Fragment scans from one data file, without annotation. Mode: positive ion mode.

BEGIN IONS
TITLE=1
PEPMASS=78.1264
52.561 8
54.532 11
55.411 8
63.164 8
65.617 12
68.542 8
69.773 76
71.095 12
74.265 11
78.126 100
END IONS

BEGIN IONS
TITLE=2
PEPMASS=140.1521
51.012 5
74.096 51
80.945 36
111.968 7
116.965 100
116.972 48
END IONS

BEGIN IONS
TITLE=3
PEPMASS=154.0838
55.935 38
68.943 10
109.959 100
114.972 43
116.966 6
128.951 34
131.987 16
135.945 11
146.960 4
154.086 33
END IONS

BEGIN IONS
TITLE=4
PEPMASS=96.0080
55.935 70
68.013 31
69.982 29
69.988 29
79.042 75
96.008 100
END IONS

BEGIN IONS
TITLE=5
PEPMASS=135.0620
65.922 28
72.919 41
73.065 30
79.054 100
81.925 27
95.049 41
107.085 45
END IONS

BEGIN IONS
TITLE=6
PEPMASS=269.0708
69.958 2
69.984 1
70.984 8
116.885 2
135.017 18
195.087 4
195.996 7
249.943 2
269.072 100
END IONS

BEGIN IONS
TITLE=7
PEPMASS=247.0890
70.091 7
113.035 100
195.997 3
END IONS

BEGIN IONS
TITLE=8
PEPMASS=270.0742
71.940 3
135.017 9
141.097 3
144.055 4
157.939 3
195.088 24
195.997 26
270.075 100
END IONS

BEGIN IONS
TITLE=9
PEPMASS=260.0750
88.040 5
157.897 5
194.117 25
194.943 17
195.173 7
195.997 76
196.154 5
199.047 6
216.049 6
260.075 100
END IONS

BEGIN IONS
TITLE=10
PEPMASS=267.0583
59.031 25
61.011 10
77.042 25
93.037 5
194.118 25
195.173 6
195.997 100
196.092 6
202.070 6
267.059 94
END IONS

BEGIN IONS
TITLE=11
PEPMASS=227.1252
54.967 2
194.116 3
195.912 2
195.997 20
213.922 3
227.125 100
END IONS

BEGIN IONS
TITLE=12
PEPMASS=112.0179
68.879 22
68.936 13
69.099 12
69.918 48
69.923 18
70.942 4
71.077 10
71.083 11
89.002 100
98.007 51
END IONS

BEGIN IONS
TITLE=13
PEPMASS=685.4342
194.118 1
195.122 1
685.436 100
END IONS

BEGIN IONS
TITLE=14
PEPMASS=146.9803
64.927 21
73.029 4
106.905 27
123.965 100
END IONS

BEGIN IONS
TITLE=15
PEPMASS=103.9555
60.081 3
62.929 100
END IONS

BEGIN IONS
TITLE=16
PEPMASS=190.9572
108.904 100
149.931 35
167.941 7
END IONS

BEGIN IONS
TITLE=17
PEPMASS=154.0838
55.935 18
109.959 100
110.035 10
111.038 32
114.971 30
128.951 19
131.987 12
135.946 6
146.961 6
154.085 31
END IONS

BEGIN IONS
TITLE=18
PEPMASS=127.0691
69.983 5
80.945 6
99.074 100
108.063 3
109.069 3
116.965 10
127.069 34
END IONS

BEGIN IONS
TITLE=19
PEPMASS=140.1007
57.008 8
80.945 41
93.067 45
94.073 93
95.079 19
98.956 17
116.965 100
116.972 57
122.068 23
140.100 81
END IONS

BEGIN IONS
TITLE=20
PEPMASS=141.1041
56.943 40
72.937 19
94.070 36
95.076 54
96.083 22
113.964 100
122.066 15
123.071 37
131.974 30
141.105 86
END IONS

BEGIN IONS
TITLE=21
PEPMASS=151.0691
81.070 2
87.063 2
93.070 2
95.080 13
107.079 5
107.086 3
107.960 9
123.074 100
128.019 7
151.069 35
END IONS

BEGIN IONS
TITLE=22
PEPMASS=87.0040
55.901 23
59.049 100
69.034 86
69.070 83
END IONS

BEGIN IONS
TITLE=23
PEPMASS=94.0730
67.051 9
68.057 2
69.435 2
70.149 9
71.810 2
94.073 100
END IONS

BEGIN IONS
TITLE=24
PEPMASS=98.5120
55.935 10
56.943 100
57.935 22
72.937 31
80.945 6
90.948 2
END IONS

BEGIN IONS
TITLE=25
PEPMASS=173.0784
51.916 3
65.926 3
70.953 7
90.948 4
111.044 5
156.139 3
173.078 100
END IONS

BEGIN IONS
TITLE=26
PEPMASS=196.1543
55.935 18
57.082 2
58.065 100
59.073 88
69.959 20
105.896 2
169.933 13
196.155 69
END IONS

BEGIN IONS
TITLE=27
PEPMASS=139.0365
56.027 5
69.983 22
79.949 5
80.945 39
98.984 24
111.968 18
115.970 32
116.965 100
116.972 50
121.028 70
END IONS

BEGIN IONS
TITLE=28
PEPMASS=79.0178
56.965 59
60.987 54
63.998 36
69.080 37
69.159 39
69.858 22
69.984 22
71.022 28
77.039 53
79.021 100
END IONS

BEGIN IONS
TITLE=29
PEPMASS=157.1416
53.939 11
58.065 100
59.069 46
84.053 7
106.992 12
112.976 11
125.003 19
126.956 11
133.950 8
157.142 27
END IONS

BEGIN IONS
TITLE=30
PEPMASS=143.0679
71.102 18
113.050 11
116.972 100
117.980 61
118.967 14
END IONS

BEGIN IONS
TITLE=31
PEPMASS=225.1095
60.021 4
194.117 100
195.087 22
195.997 41
225.109 90
END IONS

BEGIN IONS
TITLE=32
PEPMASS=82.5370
53.039 2
55.055 100
71.029 58
80.034 10
END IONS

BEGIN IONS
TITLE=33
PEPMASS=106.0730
69.889 8
79.054 2
80.057 1
97.062 14
98.068 9
106.073 100
END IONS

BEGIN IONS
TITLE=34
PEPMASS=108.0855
67.054 9
70.088 3
72.933 5
80.058 4
92.059 4
98.068 10
99.074 12
108.086 100
END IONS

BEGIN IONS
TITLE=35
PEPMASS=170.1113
107.079 2
123.100 8
124.106 69
125.112 100
170.112 3
END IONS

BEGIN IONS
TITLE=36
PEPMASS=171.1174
124.106 4
125.110 29
126.115 100
128.046 3
136.077 2
END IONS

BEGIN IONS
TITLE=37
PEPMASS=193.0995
135.044 22
137.997 8
149.937 11
175.916 74
193.099 100
END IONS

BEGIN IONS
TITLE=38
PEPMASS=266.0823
64.915 5
70.917 19
100.132 6
150.035 9
156.097 8
157.965 7
194.117 82
195.122 100
200.991 6
227.173 5
END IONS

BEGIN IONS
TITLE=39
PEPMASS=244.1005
86.045 5
117.054 10
128.053 80
181.096 14
194.117 37
195.122 100
200.991 10
236.992 6
END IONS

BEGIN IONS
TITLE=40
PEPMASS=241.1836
70.921 10
89.060 18
146.085 4
194.117 65
195.123 100
227.224 3
END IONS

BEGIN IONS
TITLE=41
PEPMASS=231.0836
164.981 1
173.078 1
194.117 20
195.123 1
195.997 1
231.083 100
END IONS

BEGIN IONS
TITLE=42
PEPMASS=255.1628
69.956 10
74.060 3
87.044 3
98.984 31
140.015 3
147.883 2
194.117 100
195.087 8
195.996 13
196.133 3
END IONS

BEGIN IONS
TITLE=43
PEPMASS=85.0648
56.965 3
85.065 100
END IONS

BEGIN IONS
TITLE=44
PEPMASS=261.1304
94.132 1
172.824 1
194.118 14
195.087 5
195.996 3
196.134 1
208.067 1
240.779 1
261.130 100
END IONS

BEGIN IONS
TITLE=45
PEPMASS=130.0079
60.958 3
60.987 13
70.015 4
71.929 7
78.997 54
84.960 23
88.953 35
89.940 5
97.008 100
120.024 29
END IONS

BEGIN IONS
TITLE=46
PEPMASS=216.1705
60.033 4
126.091 20
154.086 12
155.070 4
164.966 7
192.961 9
194.099 17
194.117 100
195.996 36
196.132 5
END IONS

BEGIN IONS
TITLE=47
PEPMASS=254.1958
98.984 21
194.117 100
195.087 54
195.997 33
209.139 33
END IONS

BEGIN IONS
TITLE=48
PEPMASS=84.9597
56.965 17
70.022 3
70.036 1
71.952 1
84.960 100
END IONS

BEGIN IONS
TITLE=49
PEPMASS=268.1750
62.979 3
129.987 5
194.118 100
195.125 39
195.997 55
196.134 5
245.738 6
END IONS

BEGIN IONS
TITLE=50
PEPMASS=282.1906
69.955 15
87.069 2
89.060 10
151.096 13
193.988 9
194.117 100
195.997 46
196.133 6
END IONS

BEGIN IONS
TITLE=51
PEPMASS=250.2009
51.959 4
98.984 100
122.944 4
124.891 5
194.118 31
195.997 26
196.170 77
END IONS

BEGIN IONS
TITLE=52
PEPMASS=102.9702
51.685 7
65.004 7
70.506 22
71.166 26
84.960 100
86.370 8
97.439 6
100.631 8
END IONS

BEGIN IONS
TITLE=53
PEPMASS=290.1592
53.057 10
81.070 12
137.054 10
152.069 9
193.989 12
194.117 100
194.173 14
195.088 65
195.997 43
237.033 10
END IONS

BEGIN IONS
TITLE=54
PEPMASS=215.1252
50.060 1
69.962 5
76.042 1
109.022 1
182.884 1
184.232 1
194.118 5
195.088 1
195.997 4
215.125 100
END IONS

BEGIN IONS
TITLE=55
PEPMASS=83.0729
53.039 7
55.055 100
68.049 21
END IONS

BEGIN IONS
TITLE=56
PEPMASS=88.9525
60.958 71
62.261 3
70.294 8
71.693 4
77.244 3
82.279 3
88.952 100
END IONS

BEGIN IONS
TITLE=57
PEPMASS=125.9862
69.990 66
84.959 100
91.902 11
96.896 11
117.994 10
END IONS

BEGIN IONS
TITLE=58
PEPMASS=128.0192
69.943 16
69.956 11
70.907 3
80.982 8
82.051 10
82.104 8
84.081 100
84.960 24
87.889 8
88.952 40
END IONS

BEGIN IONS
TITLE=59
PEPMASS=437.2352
156.175 3
163.897 2
194.117 9
195.996 6
383.310 2
437.235 100
END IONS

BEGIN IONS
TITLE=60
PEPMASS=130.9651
64.896 9
76.110 5
84.081 44
84.960 100
END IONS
